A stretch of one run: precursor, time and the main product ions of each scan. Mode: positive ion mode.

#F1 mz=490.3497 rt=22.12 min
101.076[3]
227.191[71]
227.926[2]
301.171[36]
351.328[10]
352.299[9]
413.330[16]
427.327[3]
430.255[4]
434.318[3]
455.443[3]
471.310[4]
472.559[27]
473.378[100]
481.523[4]

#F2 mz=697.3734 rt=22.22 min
95.086[3]
103.039[8]
109.101[3]
120.078[2]
133.085[5]
179.060[3]
197.070[3]
235.125[3]
255.231[18]
256.234[12]
268.240[2]
269.247[8]
270.252[4]
311.247[2]
313.118[3]
316.800[2]
331.126[2]
344.131[2]
369.181[37]
371.151[2]
377.092[2]
387.193[3]
433.154[11]
577.519[6]
583.257[15]
599.502[6]
611.324[59]
612.332[4]
621.305[3]
639.318[100]
641.317[4]

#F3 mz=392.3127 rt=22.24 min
94.026[9]
108.042[4]
122.057[4]
136.073[7]
137.081[2]
149.023[2]
150.089[9]
164.104[9]
178.120[10]
192.135[8]
206.151[2]
221.174[6]
250.177[6]
262.177[100]
276.193[12]
290.208[7]
308.196[8]
374.244[3]
374.302[8]
392.313[36]

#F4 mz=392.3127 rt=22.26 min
149.081[3]
150.133[2]
164.170[3]
192.196[4]
220.195[12]
221.189[18]
222.193[9]
233.229[3]
236.232[3]
238.189[6]
249.289[2]
250.215[42]
261.213[5]
262.198[60]
263.078[2]
264.192[6]
276.220[9]
279.252[3]
280.185[4]
290.252[4]
308.252[2]
347.369[11]
373.367[3]
374.363[100]
375.324[13]

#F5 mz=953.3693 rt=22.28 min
333.309[11]
523.388[14]
533.292[17]
600.401[14]
619.360[11]
705.410[16]
733.029[15]
735.690[11]
738.904[11]
743.620[11]
795.625[12]
798.462[17]
804.545[22]
807.595[16]
812.316[12]
822.729[11]
829.811[15]
833.750[16]
843.185[21]
844.564[34]
865.680[11]
868.760[15]
876.688[13]
889.687[11]
890.614[46]
892.654[11]
893.708[28]
897.692[15]
911.323[13]
915.445[13]
917.828[27]
918.602[100]
921.939[13]
934.782[27]
935.717[70]
936.761[17]

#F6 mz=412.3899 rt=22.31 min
170.154[4]
183.128[4]
202.204[5]
211.211[4]
241.229[4]
260.146[4]
268.072[6]
269.164[11]
272.187[7]
285.212[5]
290.111[6]
298.354[5]
309.334[4]
310.249[5]
334.405[4]
348.388[36]
349.320[44]
351.202[9]
352.319[58]
353.193[9]
354.327[6]
355.358[4]
365.415[13]
366.407[14]
367.347[6]
370.215[14]
375.284[4]
376.698[4]
377.329[4]
382.369[6]
384.378[5]
393.393[16]
394.344[72]
395.363[100]
403.144[10]
403.782[4]

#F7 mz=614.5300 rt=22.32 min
140.113[3]
363.318[2]
460.472[10]
475.478[26]
501.540[9]
502.484[100]
503.506[2]
597.519[3]
599.589[3]

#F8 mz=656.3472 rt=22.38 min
255.233[43]
269.232[14]
581.407[3]
595.398[3]
598.556[2]
600.395[5]
638.544[9]
639.555[100]

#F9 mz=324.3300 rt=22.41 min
137.178[3]
156.150[3]
179.201[2]
184.189[3]
191.166[3]
198.107[4]
212.175[5]
226.171[6]
240.250[6]
254.306[5]
265.246[3]
266.202[3]
268.291[4]
282.269[6]
288.351[2]
289.300[42]
306.312[18]
307.299[100]
308.103[2]

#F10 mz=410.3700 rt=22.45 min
224.240[4]
239.200[4]
268.233[3]
278.211[4]
279.255[6]
280.178[9]
281.224[5]
308.284[3]
335.373[3]
336.389[5]
337.387[3]
348.350[2]
350.320[7]
351.389[7]
352.346[100]
353.196[5]
354.212[8]
355.024[2]
364.368[5]
365.386[6]
366.442[3]
369.226[2]
374.408[9]
375.324[4]
378.454[3]
391.402[17]
392.345[56]
393.374[24]
395.395[3]

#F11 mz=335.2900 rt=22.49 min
95.091[6]
97.134[3]
109.088[6]
123.096[9]
135.121[3]
137.176[7]
149.041[3]
151.093[8]
161.107[3]
165.130[6]
167.092[2]
175.155[3]
179.117[9]
191.163[3]
193.166[7]
195.140[4]
201.124[3]
203.229[3]
207.175[5]
209.195[6]
219.235[3]
223.188[8]
233.241[4]
235.251[6]
237.167[7]
251.217[8]
261.297[3]
265.268[8]
275.323[3]
277.335[3]
279.215[9]
289.293[6]
293.321[3]
299.318[18]
317.308[100]
318.233[6]

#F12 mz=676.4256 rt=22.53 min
184.040[2]
213.185[87]
227.234[12]
287.229[5]
301.165[59]
399.350[20]
413.334[84]
471.306[3]
487.310[100]
488.275[2]
541.486[3]
547.456[2]
563.617[3]
564.601[6]
599.464[90]
600.457[4]
603.625[3]
616.047[2]
618.626[4]
620.395[3]
644.497[3]
657.907[4]
658.701[14]
659.545[53]
667.795[2]

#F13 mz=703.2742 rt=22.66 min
149.003[3]
199.092[7]
235.097[12]
383.143[19]
433.234[5]
451.222[4]
469.268[16]
503.400[2]
531.205[8]
537.407[3]
617.306[100]
618.336[4]
685.525[8]

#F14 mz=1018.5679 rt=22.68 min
283.229[56]
294.239[4]
327.147[4]
349.291[4]
437.094[4]
493.328[8]
503.605[4]
547.582[3]
549.368[29]
565.449[3]
667.523[3]
678.428[3]
701.709[2]
719.581[10]
763.676[6]
777.539[40]
792.029[3]
796.086[5]
833.640[16]
860.641[3]
868.629[3]
875.695[4]
895.745[4]
917.419[4]
918.796[3]
928.718[3]
929.552[2]
931.911[3]
933.656[8]
955.505[3]
957.593[4]
986.679[3]
987.800[3]
991.269[5]
1000.771[14]
1001.788[100]

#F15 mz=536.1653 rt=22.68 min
147.065[3]
149.044[54]
167.055[16]
184.073[2]
221.084[11]
223.063[11]
225.042[5]
239.094[7]
281.051[58]
281.247[60]
299.061[100]
326.964[6]
341.017[7]
344.975[25]
355.069[3]
359.028[16]
415.036[36]

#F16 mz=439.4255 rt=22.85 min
250.253[7]
253.216[3]
307.313[2]
309.333[2]
317.263[3]
351.351[2]
352.420[41]
365.348[3]
376.457[10]
379.379[4]
383.331[5]
393.395[2]
403.440[8]
407.408[3]
421.365[53]
422.391[100]

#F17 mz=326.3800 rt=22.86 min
298.310[15]
326.377[100]

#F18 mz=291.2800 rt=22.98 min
95.075[6]
97.073[2]
109.122[9]
121.146[9]
122.137[4]
123.122[12]
125.148[3]
135.159[2]
149.128[6]
151.138[13]
175.198[2]
179.181[15]
180.162[4]
189.232[8]
191.192[8]
203.220[7]
205.221[7]
217.232[7]
221.212[5]
235.259[12]
235.958[3]
245.296[9]
249.260[6]
255.261[6]
256.107[3]
259.302[3]
263.332[4]
273.306[100]
274.130[19]

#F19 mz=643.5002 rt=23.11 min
140.107[1]
309.278[1]
377.253[4]
378.260[3]
445.315[31]
458.323[1]
475.313[5]
489.377[10]
501.378[4]
531.375[56]
557.439[16]
613.494[1]
625.485[1]
643.499[100]

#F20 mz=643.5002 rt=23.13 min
378.392[4]
445.350[13]
475.384[4]
489.463[3]
501.452[4]
531.461[100]
532.512[2]
557.521[17]
613.541[4]
625.543[4]

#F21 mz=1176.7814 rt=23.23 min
99.044[8]
115.086[3]
119.857[3]
133.085[8]
135.061[3]
171.137[66]
195.894[3]
227.200[70]
240.925[3]
262.751[4]
283.942[3]
309.278[100]
416.152[4]
461.096[3]
675.295[3]
1077.792[4]
1161.035[5]

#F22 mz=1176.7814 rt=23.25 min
309.231[32]
327.257[2]
335.346[3]
353.343[5]
437.122[2]
441.406[4]
701.553[2]
851.645[3]
1159.130[13]
1159.870[100]
1176.777[6]

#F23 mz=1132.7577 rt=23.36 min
99.044[4]
106.884[2]
109.100[3]
111.044[5]
125.060[2]
133.085[3]
155.070[3]
171.137[46]
199.168[8]
227.200[48]
309.278[100]
590.414[2]
925.373[2]

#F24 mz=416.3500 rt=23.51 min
115.042[5]
210.182[8]
220.031[4]
228.224[16]
229.211[14]
247.196[4]
255.191[4]
267.226[5]
284.347[4]
289.280[5]
299.219[5]
311.352[6]
315.265[6]
328.924[11]
339.188[7]
342.339[4]
353.256[34]
355.375[5]
356.340[14]
358.289[5]
359.182[4]
360.283[16]
361.235[17]
363.355[4]
370.430[9]
371.305[7]
375.274[5]
380.372[6]
381.189[16]
384.332[5]
388.345[9]
397.436[12]
398.310[100]
399.272[82]
400.348[6]
416.344[83]

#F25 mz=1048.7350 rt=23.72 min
309.279[49]
335.401[3]
353.400[7]
397.281[2]
441.381[7]
485.430[3]
723.648[3]
785.636[2]
859.656[2]
943.784[2]
987.879[3]
1031.763[100]
1032.507[3]

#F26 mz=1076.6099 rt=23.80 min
235.118[3]
283.287[100]
297.293[10]
309.294[3]
399.379[3]
481.422[3]
515.322[5]
598.825[3]
599.524[6]
715.450[7]
729.512[3]
777.618[3]
791.650[8]
799.699[11]
835.027[2]
854.729[2]
877.616[5]
915.702[6]
943.769[2]
962.809[3]
966.012[2]
971.801[3]
991.668[28]
999.753[7]
1016.763[4]
1018.744[2]
1032.427[3]
1033.185[2]
1035.333[2]
1047.040[2]
1058.941[10]
1059.824[50]
1060.903[2]

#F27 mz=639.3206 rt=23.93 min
369.241[12]
433.226[4]
583.379[27]
611.448[100]
612.450[2]
621.425[7]

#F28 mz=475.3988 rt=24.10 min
209.188[4]
321.338[24]
363.332[100]
403.414[8]
419.249[15]
457.431[4]
460.444[21]

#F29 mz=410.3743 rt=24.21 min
210.178[3]
227.207[3]
233.254[3]
253.190[3]
254.226[3]
296.334[4]
298.331[4]
312.350[3]
322.264[3]
323.192[5]
325.237[3]
326.300[3]
334.104[4]
336.383[7]
337.414[5]
340.376[5]
348.280[4]
350.265[10]
351.409[10]
352.418[31]
353.290[5]
363.387[7]
364.306[10]
365.440[3]
368.394[3]
369.284[8]
373.379[4]
374.372[17]
375.327[5]
378.439[8]
391.434[20]
392.371[100]
393.328[38]
394.230[3]
402.056[9]
410.380[85]

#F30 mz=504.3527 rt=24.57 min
241.209[100]
242.041[2]
287.152[20]
427.357[15]
487.237[43]

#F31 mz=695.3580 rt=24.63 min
184.010[15]
227.116[4]
284.298[4]
307.282[23]
308.276[7]
311.347[14]
333.272[4]
371.287[4]
392.735[6]
440.481[5]
489.459[4]
493.474[4]
507.426[7]
520.505[5]
529.495[3]
571.123[4]
581.921[5]
594.653[5]
597.660[5]
621.492[9]
622.513[12]
635.540[12]
637.473[8]
638.427[5]
639.465[24]
647.602[5]
649.495[6]
651.593[4]
659.748[5]
660.655[4]
665.540[4]
673.213[4]
676.612[18]
677.542[100]
678.512[74]
686.968[31]

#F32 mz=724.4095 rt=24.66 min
364.369[11]
386.968[6]
423.330[8]
427.481[16]
535.432[9]
606.572[6]
615.438[6]
619.159[10]
625.694[25]
626.749[10]
633.622[7]
637.532[23]
638.502[18]
639.432[7]
644.449[6]
647.649[16]
661.479[14]
663.764[6]
664.565[14]
665.720[15]
666.646[12]
671.557[6]
673.753[9]
674.833[7]
675.628[16]
677.684[6]
678.925[9]
681.691[8]
689.110[11]
689.768[9]
690.786[10]
692.698[14]
705.624[29]
706.633[100]
707.623[55]
714.881[10]

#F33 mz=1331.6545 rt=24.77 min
465.433[18]
474.525[21]
556.587[26]
624.651[55]
650.482[37]
694.786[100]
696.463[25]
702.326[52]
788.839[41]
798.407[10]
802.032[25]
810.144[12]
831.300[20]
926.903[21]
969.906[24]
998.741[36]
1003.943[88]
1013.548[70]
1018.729[66]
1028.589[12]
1062.836[43]
1076.489[37]
1118.078[16]
1142.673[29]
1160.669[41]
1163.808[23]
1177.438[42]
1200.754[14]
1205.959[26]
1208.617[42]
1268.079[28]
1275.338[21]
1299.779[76]
1313.865[24]
1314.567[58]
1320.846[25]

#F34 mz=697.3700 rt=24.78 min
102.128[7]
106.887[2]
132.137[2]
133.086[3]
184.072[3]
263.715[2]
283.262[34]
309.281[2]
337.020[5]
393.086[8]
469.117[3]
525.176[32]
526.185[2]
581.240[100]
582.253[3]
637.302[19]
659.286[13]
660.291[3]

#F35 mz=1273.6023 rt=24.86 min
469.240[3]
525.292[13]
581.334[39]
637.401[100]

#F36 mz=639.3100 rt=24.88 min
337.023[3]
338.026[3]
339.028[2]
393.086[4]
394.089[8]
395.091[6]
471.122[3]
525.175[2]
526.183[14]
527.185[30]
582.245[21]
583.248[100]
639.310[17]

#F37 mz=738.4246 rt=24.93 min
227.137[9]
255.243[6]
283.307[22]
312.352[6]
465.347[6]
530.480[5]
553.534[5]
557.619[6]
591.557[6]
623.728[5]
636.696[6]
637.458[84]
638.365[11]
639.521[8]
648.071[9]
659.516[7]
664.447[19]
675.696[7]
678.587[5]
680.070[5]
680.732[9]
682.582[14]
684.997[5]
692.578[9]
693.646[16]
694.523[9]
697.411[12]
698.070[8]
702.793[11]
703.578[13]
708.802[16]
712.206[6]
720.411[82]
721.630[100]
729.498[13]
730.260[5]

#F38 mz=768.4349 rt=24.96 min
283.209[9]
310.358[27]
327.285[8]
407.490[7]
442.509[10]
465.384[7]
523.432[8]
563.677[7]
565.395[20]
578.546[8]
583.515[10]
601.625[8]
619.086[8]
627.679[52]
637.337[27]
638.636[7]
659.393[17]
660.489[14]
670.832[18]
696.632[8]
699.606[11]
708.028[9]
708.647[22]
712.673[7]
722.677[7]
724.681[7]
725.656[8]
726.603[10]
732.720[21]
733.652[63]
736.526[50]
749.972[14]
750.751[85]
751.718[100]
759.902[38]
760.617[11]

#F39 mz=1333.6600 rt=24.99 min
400.054[13]
401.771[10]
427.517[29]
443.222[16]
510.286[30]
572.280[17]
621.498[11]
631.726[27]
659.562[100]
670.215[15]
678.299[24]
682.607[70]
697.635[25]
698.482[21]
728.385[24]
733.473[56]
808.248[12]
831.453[19]
875.909[70]
949.934[36]
991.655[38]
1026.164[11]
1059.620[20]
1105.406[15]
1132.984[35]
1155.503[36]
1182.440[20]
1211.024[79]
1240.343[11]
1290.522[86]
1301.830[28]
1304.127[93]
1321.429[15]
1324.340[38]
1328.321[56]

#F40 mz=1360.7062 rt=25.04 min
613.908[43]
639.094[19]
695.504[68]
722.417[22]
723.522[26]
724.562[41]
738.378[20]
813.451[41]
856.830[17]
872.861[20]
885.115[25]
887.796[23]
899.651[37]
923.702[62]
963.667[30]
976.334[31]
1041.572[22]
1086.692[34]
1102.147[17]
1140.437[16]
1155.841[16]
1159.750[22]
1199.964[28]
1202.660[50]
1255.318[54]
1262.650[28]
1296.059[20]
1298.493[33]
1304.853[26]
1315.913[44]
1318.462[26]
1326.213[100]
1331.153[22]
1343.813[68]
1347.930[31]
1349.047[18]

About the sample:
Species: Homo sapiens
MS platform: LTQ Orbitrap Velos
Method: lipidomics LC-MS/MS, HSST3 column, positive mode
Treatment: icMERS-CoV infection
Material: primary lung fibroblasts
Time: 12 h
Study: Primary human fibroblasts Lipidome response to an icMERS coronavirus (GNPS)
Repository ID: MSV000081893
